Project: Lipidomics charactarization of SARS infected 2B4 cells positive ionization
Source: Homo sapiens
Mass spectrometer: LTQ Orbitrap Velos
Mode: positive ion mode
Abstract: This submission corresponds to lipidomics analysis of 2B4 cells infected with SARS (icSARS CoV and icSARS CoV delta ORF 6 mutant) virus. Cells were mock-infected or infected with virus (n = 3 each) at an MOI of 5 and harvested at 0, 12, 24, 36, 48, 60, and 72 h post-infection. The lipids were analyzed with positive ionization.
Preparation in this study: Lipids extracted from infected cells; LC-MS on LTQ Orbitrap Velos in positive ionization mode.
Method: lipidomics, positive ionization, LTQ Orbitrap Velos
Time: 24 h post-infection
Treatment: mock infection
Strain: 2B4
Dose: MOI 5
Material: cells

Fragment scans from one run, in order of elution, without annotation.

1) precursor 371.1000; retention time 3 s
strong (>30%): 285.0088 355.0688
medium (5-30%): 91.0572 268.9779 299.0608
weak (<5%): 266.9978

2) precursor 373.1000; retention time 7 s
strong (>30%): 187.0955 287.0052 357.0663
medium (5-30%): 91.0571 111.0436 129.0537 169.0849 270.9749 283.2618 285.0085 286.0083 301.0560
weak (<5%): 129.1023 202.2582

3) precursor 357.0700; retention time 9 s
strong (>30%): 287.0058 357.0656
medium (5-30%): 91.0572 268.9948 270.9734 285.0085 286.0089

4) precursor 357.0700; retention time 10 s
strong (>30%): 267.0880 268.9565 339.1015
medium (5-30%): 206.8916 245.0688 281.1557 285.1750 287.0654 297.1545 316.0571 321.2657 338.1915 340.0179 341.0150

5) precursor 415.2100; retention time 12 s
strong (>30%): 119.0448
medium (5-30%): 126.9452 132.9919 277.0557 295.0620 397.1926
weak (<5%): 279.0971

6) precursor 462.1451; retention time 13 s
strong (>30%): 138.8966 184.0734 187.9441 205.9564 228.9707 229.9575 302.7417 347.8827 359.0253 392.8714 396.6616 402.9611 403.1140 444.0237

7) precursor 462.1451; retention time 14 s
strong (>30%): 445.0847
medium (5-30%): 420.7170 444.0763
weak (<5%): 398.9934 445.8297

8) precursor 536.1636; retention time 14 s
strong (>30%): 149.0443 281.0501 299.0606 344.9751
medium (5-30%): 167.0548 221.0836 223.0629 225.0420 239.0939 341.0162 359.0269 415.0348
weak (<5%): 326.9642

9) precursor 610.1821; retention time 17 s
strong (>30%): 285.0086 355.0687
medium (5-30%): 149.0444 221.0836 239.0940 281.0500 299.0607 344.9749 400.9829 415.0347 418.9936
weak (<5%): 167.0551

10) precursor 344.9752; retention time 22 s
strong (>30%): 327.1248
medium (5-30%): 326.0938 328.1107 329.0519
weak (<5%): 213.0982 233.0621 309.3588 313.1533

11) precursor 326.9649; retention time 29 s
strong (>30%): 251.0266 308.1842 309.1432
medium (5-30%): 133.0501 177.0345 221.1142 252.1238 253.1480 269.1616 280.1862 281.1517 283.1284 291.1238 310.0993

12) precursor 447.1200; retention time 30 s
strong (>30%): 429.2427 431.0817
medium (5-30%): 387.1613 402.2507 403.2151 411.2486 412.2599 416.1983 428.2883 430.1974 438.4583
weak (<5%): 385.1525 401.2408 419.2895

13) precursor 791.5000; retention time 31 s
strong (>30%): 133.0854 184.0728
medium (5-30%): 101.0587 108.9417 123.8763 131.0687 134.0886 174.1071 177.1121 365.3747 418.2104 695.8679 714.4265 745.3915

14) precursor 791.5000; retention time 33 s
strong (>30%): 606.5605 773.6204 774.4186 782.3968
medium (5-30%): 605.5605 729.5485 731.4089 738.4683 747.2832 755.3825 756.3914 761.1583 775.0739 783.0504

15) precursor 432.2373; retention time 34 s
strong (>30%): 414.2006 415.2159
medium (5-30%): 320.9232 322.9001 344.0227 397.2179 422.9213
weak (<5%): 386.1774 388.2502 413.2781

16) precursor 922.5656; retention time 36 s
strong (>30%): 862.6915 892.2237 904.5044 905.5546 907.5972
medium (5-30%): 745.2376 817.2728 878.6026 886.5349 887.5267 897.1855 903.0340 906.2986 917.2844

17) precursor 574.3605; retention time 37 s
strong (>30%): 539.2941 556.2968 557.3071 565.4764
medium (5-30%): 385.2518 399.2603 512.4113 514.2944 521.3358 525.1772 530.3245 531.3299 538.3397 562.1094

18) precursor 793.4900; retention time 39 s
strong (>30%): 775.3095 776.3937
medium (5-30%): 453.0151 663.6823 698.3102 715.2529 756.7178 757.6122 767.6359 779.4783 781.9693 784.3279 785.3604 787.5502

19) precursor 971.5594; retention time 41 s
strong (>30%): 922.5636 935.7965 951.0800 953.6282 954.5026 957.3763 959.6879
medium (5-30%): 465.4206 698.4684 711.4877 783.3431 855.4521 897.0770 927.8152

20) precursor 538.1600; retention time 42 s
strong (>30%): 149.0443 281.0501 283.0468 299.0603 300.0616 301.0575 346.9719 417.0325
medium (5-30%): 151.0412 167.0547 282.0509 460.9481 521.9163 522.9146

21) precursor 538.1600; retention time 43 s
strong (>30%): 505.1565 520.4672 521.1997
medium (5-30%): 281.0595 283.0594 519.5192
weak (<5%): 282.1247 528.5609 529.5869

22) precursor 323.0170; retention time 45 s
strong (>30%): 305.1420
medium (5-30%): 211.0776 263.2744 267.1336 277.2513 279.1602 287.2174 304.2426 306.0193
weak (<5%): 251.0005 253.2485 261.1938

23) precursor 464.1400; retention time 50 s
strong (>30%): 123.0556 404.9399
medium (5-30%): 148.9380 158.9616 166.9821 246.1429 288.8194 310.0624 332.1233

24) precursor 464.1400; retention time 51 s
strong (>30%): 446.2242 447.1451 455.0701
medium (5-30%): 418.2165 420.2442 428.1165 429.3932 435.9043 442.1984 445.4012 452.9460 455.9991
weak (<5%): 401.3297 443.1398

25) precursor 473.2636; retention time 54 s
strong (>30%): 455.2093 456.1760
medium (5-30%): 375.0808 400.3098 401.1512 413.1320 416.2964 417.2260 429.2316 431.0235 437.3630 443.1970 451.2261 465.2034

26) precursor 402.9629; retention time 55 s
strong (>30%): 283.1999 385.2052 388.0128
medium (5-30%): 284.2651 313.3238 343.0943 347.1196 357.2818 359.2534 367.3198 384.2486 386.0882 386.8572 394.2681

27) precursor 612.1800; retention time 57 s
strong (>30%): 355.0685 356.0679 357.0656
medium (5-30%): 149.0446 221.0832 239.0936 281.0500 285.0095 286.0078 287.0065 299.0604 300.0623 301.0579 402.9780

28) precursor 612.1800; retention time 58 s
strong (>30%): 355.0305 356.0460 357.0555 595.2147 600.7719
medium (5-30%): 281.0447 373.1423 577.4208 579.0587 585.9965 593.5346 594.3806 602.6524 603.4870

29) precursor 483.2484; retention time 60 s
strong (>30%): 415.1877 465.1324 466.1879
medium (5-30%): 199.1173 227.1036 439.2964 447.0149 472.3117 474.3490 474.9954 477.3103
weak (<5%): 171.0655 423.2890 437.3724

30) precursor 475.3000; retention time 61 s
strong (>30%): 419.2178
medium (5-30%): 363.1364 416.2046 457.2289 458.1867
